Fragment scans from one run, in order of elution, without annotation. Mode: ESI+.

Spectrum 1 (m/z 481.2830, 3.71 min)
mass/charge:
133.0845, 239.1463, 261.1281, 327.1969, 353.2144, 371.2268, 437.2332, 478.5757, 478.8752, 479.5498
Rel. Int.:
10000, 4019, 2903, 3169, 3081, 4553, 3125, 3035, 3035, 3035

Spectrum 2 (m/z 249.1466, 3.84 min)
mass/charge:
104.1116, 135.0538, 173.1043, 202.9371, 226.1814, 233.0970, 246.7871, 247.1273, 247.1687, 249.1445
Rel. Int.:
1212, 1414, 1179, 943, 909, 1044, 438, 3772, 1111, 10000

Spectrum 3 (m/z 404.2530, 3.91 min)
mass/charge:
122.0912, 123.0784, 124.1120, 160.1305, 187.0950, 217.1387, 233.1578, 245.1317, 291.1780, 341.1367
Rel. Int.:
4143, 4143, 4143, 5137, 4414, 8198, 5225, 9731, 10000, 4324

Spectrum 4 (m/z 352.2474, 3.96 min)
mass/charge:
119.0904, 141.0148, 143.0881, 200.1260, 217.0738, 249.1221, 277.2282, 289.7132, 329.2077, 335.2004
Rel. Int.:
6770, 8769, 5538, 5693, 6615, 6460, 6460, 10000, 5693, 7847

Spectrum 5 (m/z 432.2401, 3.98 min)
mass/charge:
96.9408, 97.0957, 109.1091, 136.1114, 150.1243, 155.0985, 273.1671, 304.1189, 415.7202, 432.2426
Rel. Int.:
1450, 1569, 1686, 1598, 1569, 1627, 1569, 1538, 1716, 10000

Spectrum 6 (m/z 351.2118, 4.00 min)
mass/charge:
151.0303, 158.9036, 173.0100, 176.0891, 222.1347, 323.7734, 334.1686, 341.6992, 349.1817, 351.2111
Rel. Int.:
2013, 1846, 1644, 1443, 1711, 1744, 1443, 1644, 2920, 10000

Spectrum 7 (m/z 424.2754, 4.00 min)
mass/charge:
110.0713, 222.1970, 277.1915, 337.9824, 381.1413, 399.1013, 421.8783, 422.1972, 422.2602, 424.2781
Rel. Int.:
3132, 2891, 3132, 2529, 2952, 2529, 2832, 3071, 4519, 10000

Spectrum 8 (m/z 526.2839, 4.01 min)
mass/charge:
183.1198, 196.1504, 232.0255, 263.1195, 263.1647, 269.1325, 281.1754, 395.2301, 436.8648, 526.2866
Rel. Int.:
5528, 5528, 5765, 5528, 6116, 7531, 7645, 5528, 5998, 10000

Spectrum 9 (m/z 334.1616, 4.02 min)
mass/charge:
125.1003, 137.0557, 174.1112, 247.0903, 251.1016, 259.1250, 291.1578, 293.2126, 307.0033, 334.1643
Rel. Int.:
2413, 2020, 2118, 2316, 2808, 2069, 1970, 2266, 1970, 10000

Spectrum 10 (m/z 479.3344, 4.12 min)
mass/charge:
192.0797, 249.1428, 251.1586, 253.1780, 299.1383, 344.1834, 420.6978, 460.9924, 476.7392, 477.5609
Rel. Int.:
4556, 7725, 10000, 4851, 4653, 5347, 4753, 5840, 5840, 5049

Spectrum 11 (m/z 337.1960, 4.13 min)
mass/charge:
207.1349, 208.9349, 251.1585, 267.1525, 283.0777, 304.1644, 330.7150, 335.1272, 335.1849, 335.2205
Rel. Int.:
4796, 4692, 7245, 4896, 4591, 5000, 5610, 5714, 10000, 5714

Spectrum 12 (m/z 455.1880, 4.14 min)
mass/charge:
209.0930, 227.1221, 249.1531, 319.2340, 331.2435, 339.2642, 344.1574, 453.2448, 453.2893, 455.1872
Rel. Int.:
1691, 1776, 1404, 1404, 1404, 1376, 1490, 1461, 1404, 10000

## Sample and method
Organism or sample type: Homo sapiens
Acquired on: maXis
Preparation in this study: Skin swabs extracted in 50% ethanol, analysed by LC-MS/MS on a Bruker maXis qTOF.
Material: facial skin swab
Time: day 10
Title: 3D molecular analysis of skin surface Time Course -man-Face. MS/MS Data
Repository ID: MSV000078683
